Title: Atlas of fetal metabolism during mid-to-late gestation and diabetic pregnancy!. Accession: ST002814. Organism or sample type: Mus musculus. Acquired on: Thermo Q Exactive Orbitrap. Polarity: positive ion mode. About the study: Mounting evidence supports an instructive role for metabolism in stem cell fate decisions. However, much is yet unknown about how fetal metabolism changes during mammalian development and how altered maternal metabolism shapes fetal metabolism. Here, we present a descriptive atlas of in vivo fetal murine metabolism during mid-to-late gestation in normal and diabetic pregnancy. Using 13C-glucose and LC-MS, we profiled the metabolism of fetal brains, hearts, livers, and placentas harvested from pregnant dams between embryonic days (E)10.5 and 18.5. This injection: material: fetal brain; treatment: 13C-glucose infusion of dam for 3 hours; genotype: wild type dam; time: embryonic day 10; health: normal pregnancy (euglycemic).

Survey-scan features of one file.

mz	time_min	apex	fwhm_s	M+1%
412.821	18.67	4.5e4	17	-
642.811	18.67	4.1e4	17	-
764.748	18.67	3.8e4	10	-
456.811	18.67	3.7e4	14	-
478.792	18.67	3.2e4	13	-
560.827	18.67	2.8e4	14	-
350.846	18.73	2.9e5	20	-
412.847	18.73	1.9e5	24	-
474.847	18.73	8.7e4	24	-
596.785	18.73	7.9e4	17	-
308.855	18.73	5.3e4	17	-
680.767	18.73	4.7e4	14	-
160.876	18.73	4.5e4	20	-
658.784	18.73	4.4e4	20	-
352.844	18.73	4.2e4	20	-
534.784	18.73	3.6e4	17	-
780.722	18.73	3.4e4	24	-
428.795	18.73	3.4e4	17	-
272.032	18.73	3.3e4	48	-
414.845	18.73	3.1e4	17	-
718.722	18.73	2.7e4	14	-
392.863	18.73	2.5e4	24	-
472.785	18.73	2.4e4	17	-
618.766	18.73	2.3e4	14	-
222.916	18.73	2.2e4	30	-
202.917	18.73	2.2e4	27	-
78.964	18.73	1.9e4	14	-
112.980	18.73	1.6e4	34	-
218.895	18.73	1.6e4	17	-
286.873	18.73	1.2e4	17	-
574.803	18.78	1.6e5	24	-
80.954	18.78	1.5e5	37	-
390.865	18.78	1.5e5	24	-
284.875	18.78	8.7e4	24	-
388.802	18.78	8.4e4	24	-
160.922	18.78	7.8e4	14	-
512.803	18.78	6.8e4	24	-
144.922	18.78	6.5e4	21	-
450.803	18.78	5.7e4	24	-
696.741	18.78	4.7e4	17	-
576.801	18.78	4.4e4	21	-
160.846	18.78	4.1e4	34	-
614.757	18.78	3.3e4	17	-
156.945	18.78	2.9e4	48	-
734.696	18.78	2.5e4	20	-
634.741	18.78	2.4e4	17	-
144.938	18.78	2.3e4	17	-
144.915	18.78	2.2e4	27	-
228.006	18.78	2.1e4	41	-
144.936	18.78	1.9e4	27	-
598.783	18.78	1.9e4	14	-
758.739	18.78	1.8e4	24	-
184.073	18.78	1.6e4	210	-
200.818	18.78	1.2e4	20	-
115.075	18.78	1.2e4	275	-
322.831	18.84	2.8e5	24	-
366.820	18.84	2.7e5	24	-
428.821	18.84	2.4e5	24	-
612.759	18.84	9.9e4	21	-
490.821	18.84	9.7e4	24	-
528.777	18.84	9.2e4	20	-
160.894	18.84	8.6e4	24	-
164.897	18.84	7.5e4	31	-
160.907	18.84	7.3e4	27	-
144.909	18.84	6.4e4	24	-
246.881	18.84	6.2e4	27	-
324.829	18.84	6.1e4	24	-
368.818	18.84	5.5e4	24	-
430.818	18.84	5.4e4	24	-
124.943	18.84	5.0e4	34	-
408.837	18.84	4.6e4	20	-
674.758	18.84	3.8e4	24	-
550.758	18.84	3.6e4	20	-
160.954	18.84	3.5e4	30	-
300.849	18.84	3.5e4	20	-
774.714	18.84	3.1e4	20	-
144.951	18.84	3.0e4	24	-
488.759	18.84	2.8e4	17	-
444.768	18.84	2.7e4	20	-
240.885	18.84	2.6e4	31	-
714.712	18.84	2.2e4	17	-
492.819	18.84	2.1e4	20	-
526.714	18.84	2.0e4	27	-
650.713	18.84	2.0e4	24	-
422.748	18.84	1.8e4	14	-
351.098	18.84	1.8e4	27	-
178.902	18.84	1.7e4	34	-
258.883	18.84	1.3e4	24	-
164.903	18.84	1.3e4	21	-
798.696	18.84	9.1e3	17	-
444.794	18.90	2.8e5	24	-
382.794	18.90	2.3e5	24	-
590.777	18.90	2.1e5	24	7
606.750	18.90	2.0e5	24	-
406.839	18.90	2.0e5	27	-
338.805	18.90	1.7e5	24	-
506.795	18.90	1.4e5	24	-
340.828	18.90	1.1e5	24	-
628.733	18.90	9.7e4	24	15
644.706	18.90	9.0e4	24	17
544.750	18.90	8.9e4	24	-
222.901	18.90	7.0e4	27	-
608.749	18.90	6.9e4	27	22
198.922	18.90	6.7e4	69	-
462.766	18.90	6.5e4	24	-
404.776	18.90	6.4e4	20	-
466.777	18.90	6.1e4	24	-
690.732	18.90	6.1e4	20	-
340.803	18.90	5.4e4	20	-
712.714	18.90	5.3e4	24	-
424.810	18.90	5.3e4	24	-
706.706	18.90	5.3e4	21	-
232.040	18.90	5.2e4	72	-
176.883	18.90	4.8e4	24	-
524.767	18.90	4.1e4	21	-
176.850	18.90	4.0e4	21	-
144.974	18.90	4.0e4	20	-
420.750	18.90	3.7e4	24	-
508.793	18.90	3.6e4	24	-
812.670	18.90	3.6e4	21	-
546.749	18.90	3.4e4	21	-
94.941	18.90	3.1e4	21	-
566.732	18.90	3.0e4	24	-
220.863	18.90	3.0e4	24	-
144.882	18.90	3.0e4	38	-
530.775	18.90	2.9e4	20	-
582.705	18.90	2.9e4	24	-
828.644	18.90	2.8e4	31	-
94.906	18.90	2.6e4	21	-
504.732	18.90	2.6e4	17	-
666.688	18.90	2.6e4	24	-
692.731	18.90	2.5e4	17	-
98.926	18.90	2.4e4	21	-
766.643	18.90	2.4e4	27	-
176.859	18.90	2.3e4	21	-
286.835	18.90	1.9e4	20	-
468.775	18.90	1.8e4	20	-
460.742	18.90	1.6e4	21	-
510.740	18.90	1.6e4	13	-
200.925	18.90	1.6e4	24	-
814.668	18.90	1.5e4	21	-
370.752	18.90	1.5e4	21	-
280.827	18.90	1.5e4	21	-
176.844	18.90	1.5e4	24	-
162.922	18.90	1.3e4	17	-
81.988	18.90	1.3e4	17	-
914.622	18.90	1.3e4	21	-
682.661	18.90	1.2e4	44	-
338.831	18.95	3.2e5	24	-
232.841	18.95	3.0e5	24	-
460.768	18.95	1.9e5	21	-
314.786	18.95	1.9e5	21	-
238.875	18.95	1.9e5	27	-
422.813	18.95	1.9e5	24	-
376.786	18.95	1.8e5	24	-
140.917	18.95	1.5e5	27	-
180.871	18.95	1.3e5	21	-
79.990	18.95	1.2e5	31	-
522.769	18.95	1.2e5	21	-
398.768	18.95	1.1e5	24	-
622.724	18.95	1.0e5	24	-
438.786	18.95	1.0e5	21	-
160.924	18.95	9.0e4	21	-
234.839	18.95	8.9e4	24	-
354.778	18.95	8.5e4	21	-
446.792	18.95	7.9e4	24	-
378.784	18.95	7.5e4	21	-
728.688	18.95	6.4e4	27	26
316.784	18.95	6.1e4	21	-
384.792	18.95	6.1e4	24	-
476.742	18.95	5.1e4	21	-
624.722	18.95	5.0e4	24	33
240.873	18.95	4.7e4	27	-
744.661	18.95	4.5e4	27	-
560.724	18.95	4.4e4	24	-
660.680	18.95	3.8e4	59	-
482.751	18.95	3.8e4	21	-
400.766	18.95	3.7e4	24	-
440.784	18.95	3.4e4	24	-
160.877	18.95	3.2e4	20	-
790.688	18.95	3.1e4	21	-
356.776	18.95	3.1e4	17	-
302.808	18.95	2.7e4	27	-
478.740	18.95	2.6e4	21	-
414.742	18.95	2.5e4	21	-
722.679	18.95	2.3e4	17	-
806.661	18.95	2.3e4	21	-
160.916	18.95	2.3e4	21	-
912.626	18.95	2.3e4	24	-
708.705	18.95	2.1e4	17	61
540.740	18.95	2.1e4	21	-
562.722	18.95	2.0e4	21	-
746.660	18.95	2.0e4	24	-
78.964	18.95	1.8e4	21	-
264.853	18.95	1.7e4	17	-
78.949	18.95	1.6e4	31	-
78.975	18.95	1.5e4	31	-
498.724	18.95	1.5e4	21	-
196.877	18.95	1.4e4	27	-
200.969	18.95	1.2e4	21	-
542.687	18.95	1.2e4	13	-
930.597	18.95	1.2e4	27	-
694.682	18.95	1.1e4	27	-
158.922	18.95	1.1e4	41	-
288.006	19.01	9.8e4	72	-
243.980	19.01	9.2e4	62	-
538.743	19.01	4.3e4	21	-
421.172	19.01	2.9e4	58	-
94.905	19.01	2.7e4	30	-
176.812	19.01	2.6e4	27	-
94.926	19.01	2.6e4	27	-
662.678	19.01	2.1e4	21	-
273.072	19.01	2.0e4	34	-
176.881	19.01	1.9e4	34	-
160.890	19.01	1.9e4	27	-
830.642	19.01	1.7e4	21	-
136.946	19.01	1.5e4	44	-
364.808	19.01	1.5e4	21	-
675.705	19.01	1.4e4	24	-
279.092	19.01	1.1e4	77	-
200.935	19.01	1.0e4	37	-
277.094	19.06	7.0e4	87	-
290.003	19.06	1.4e4	66	-
245.978	19.06	1.2e4	45	-
782.617	19.06	1.1e4	52	-
112.931	19.06	9.1e3	70	-
250.094	19.12	8.5e3	49	-
137.980	19.18	3.1e4	97	-
157.979	19.18	1.0e4	70	-
686.695	19.18	9.7e3	17	-
253.179	19.18	6.2e3	31	-
745.662	19.24	6.7e3	17	-
250.061	19.35	8.1e3	38	-
134.081	19.35	5.4e3	31	-
702.670	19.41	5.8e3	21	-
99.055	19.41	4.7e3	124	-
691.680	19.47	6.7e3	14	-
762.634	19.52	1.2e4	49	-
822.636	19.52	1.1e4	38	-
798.591	19.52	8.5e3	21	-
498.725	19.52	8.0e3	21	-
661.680	19.52	7.9e3	21	-
598.680	19.52	7.1e3	28	-
692.679	19.52	6.9e3	14	-
824.636	19.52	6.2e3	31	-
876.567	19.52	6.1e3	18	-
561.723	19.52	5.9e3	14	-
800.588	19.52	5.7e3	14	-
698.633	19.52	5.3e3	18	-
101.071	19.52	5.3e3	124	-
568.711	19.52	5.2e3	18	-
638.698	19.58	3.7e4	28	-
760.636	19.58	1.9e4	31	-
640.697	19.58	1.7e4	28	43
676.653	19.58	1.4e4	28	-
576.698	19.58	1.3e4	28	-
738.653	19.58	1.3e4	28	-
860.592	19.58	1.1e4	28	-
678.652	19.58	1.0e4	21	-
740.653	19.58	8.7e3	18	-
776.609	19.58	8.4e3	18	-
416.741	19.58	8.3e3	24	-
862.590	19.58	7.4e3	17	-
724.679	19.58	7.3e3	31	-
838.610	19.58	7.1e3	18	-
578.696	19.58	7.1e3	17	-
117.102	19.58	5.7e3	200	-
536.667	19.58	5.6e3	18	-
611.702	19.58	5.5e3	14	-
198.006	19.58	5.4e3	21	-
151.086	19.58	4.1e3	28	-
212.015	19.64	1.6e4	28	-
418.754	19.70	1.1e4	25	-
454.723	19.70	8.3e3	28	-
436.724	19.70	5.5e3	18	-
280.843	19.70	5.0e3	18	-
254.864	19.76	2.1e4	35	-
336.809	19.76	1.7e4	32	-
372.777	19.76	1.2e4	28	-
402.781	19.76	8.4e3	28	-
387.962	19.76	6.9e3	32	-
292.829	19.76	6.2e3	25	-
172.919	19.82	2.6e4	76	-
234.865	19.82	2.2e4	32	-
250.842	19.82	2.0e4	35	-
290.831	19.82	1.8e4	32	-
356.802	19.82	1.7e4	32	-
320.836	19.82	1.4e4	29	-
212.851	19.82	1.4e4	32	-
216.909	19.82	1.3e4	73	-
438.749	19.82	1.2e4	28	-
332.788	19.82	1.0e4	28	-
212.121	19.82	8.8e3	103	-
250.806	19.82	7.5e3	18	-
520.692	19.82	7.3e3	32	-
136.105	19.82	5.6e3	176	-
152.920	19.88	2.9e4	80	-
238.890	19.88	2.6e4	25	-
274.857	19.88	2.3e4	29	-
194.876	19.88	2.2e4	46	-
174.895	19.88	1.6e4	39	-
236.863	19.88	9.0e3	32	-
332.840	19.88	8.6e3	25	-
504.719	19.88	7.3e3	14	-
282.880	19.88	6.3e3	18	-
358.800	19.88	6.2e3	21	-
235.902	19.88	5.8e3	25	-
218.891	19.94	4.0e4	29	13
316.814	19.94	1.4e4	29	-
422.774	19.94	1.1e4	22	-
212.066	19.94	1.0e4	96	-
316.867	19.94	8.1e3	18	-
250.896	19.94	7.6e3	22	-
360.828	19.94	7.5e3	14	-
371.988	19.94	7.4e3	18	-
276.855	19.94	7.4e3	14	-
154.917	19.94	7.3e3	32	-
212.911	19.94	7.3e3	22	-
406.800	19.94	7.1e3	18	-
139.978	19.94	6.2e3	49	-
266.865	19.99	3.4e4	29	-
142.026	19.99	2.5e4	50	-
234.869	19.99	2.1e4	25	-
258.883	19.99	2.0e4	25	-
196.878	19.99	1.6e4	32	-
328.865	19.99	1.5e4	29	-
300.840	19.99	1.4e4	25	-
211.957	19.99	9.9e3	43	-
200.935	19.99	8.6e3	32	-
516.841	19.99	7.1e3	18	-
306.857	19.99	6.2e3	14	-
260.881	19.99	5.9e3	18	-
218.041	19.99	5.4e3	22	-
251.200	19.99	4.6e3	43	-
288.195	19.99	4.5e3	39	-
144.927	20.05	2.5e5	39	-
209.068	20.05	6.3e4	78	8
156.945	20.05	2.7e4	39	-
153.957	20.05	1.8e4	87	-
394.844	20.05	9.1e3	25	-
228.006	20.05	9.0e3	39	-
244.924	20.05	8.6e3	25	-
235.956	20.05	8.3e3	46	-
350.847	20.05	7.8e3	22	-
278.912	20.05	7.1e3	43	-
212.940	20.05	6.6e3	32	-
290.917	20.05	6.0e3	36	-
152.923	20.05	5.2e3	18	-
200.201	20.05	5.1e3	71	-
184.919	20.12	6.1e4	36	-
202.917	20.12	4.3e4	36	11
136.946	20.12	2.5e4	43	-
178.902	20.12	2.3e4	43	-
158.922	20.12	1.6e4	46	-
222.916	20.12	1.5e4	36	-
234.922	20.12	1.3e4	36	-
219.929	20.12	1.3e4	43	-
308.881	20.12	1.1e4	36	-
312.891	20.12	8.6e3	32	-
196.937	20.12	7.1e3	25	-
500.868	20.12	6.9e3	29	-
266.906	20.12	5.9e3	25	-
438.837	20.12	5.8e3	57	-
312.024	20.12	5.4e3	14	-
356.014	20.12	5.1e3	25	-
300.893	20.12	5.0e3	22	-
208.154	20.12	4.3e3	43	-
218.895	20.17	2.6e4	57	-
242.909	20.17	1.9e4	43	-
180.904	20.17	1.5e4	46	-
250.891	20.17	1.5e4	36	-
284.866	20.17	1.3e4	36	-
289.933	20.17	1.1e4	53	-
312.899	20.17	9.8e3	39	-
378.871	20.17	9.1e3	71	-
356.888	20.17	8.4e3	57	-
228.909	20.17	6.6e3	15	-
280.907	20.17	5.5e3	22	-
334.873	20.17	5.5e3	14	-
212.174	20.29	4.2e4	35	-
212.070	20.29	1.5e4	22	-
232.117	20.29	4.5e3	21	-
367.910	20.29	4.1e3	18	-
234.917	20.35	1.1e4	116	-
322.902	20.35	5.5e3	32	-
212.062	20.41	4.2e4	86	-
212.124	20.41	1.7e4	18	-
212.074	20.41	1.5e4	106	-
140.971	20.47	3.5e4	158	-
212.050	20.47	1.7e4	25	-
206.943	20.47	1.2e4	158	-
296.917	20.47	6.0e3	96	-
390.876	20.47	5.4e3	28	-
156.990	20.47	4.3e3	35	-
145.018	20.53	1.9e4	244	-
250.932	20.53	7.2e3	148	-
144.043	20.53	5.7e3	144	-
212.103	20.59	3.9e4	109	-
164.930	20.59	2.1e4	174	-
262.937	20.59	8.6e3	148	-
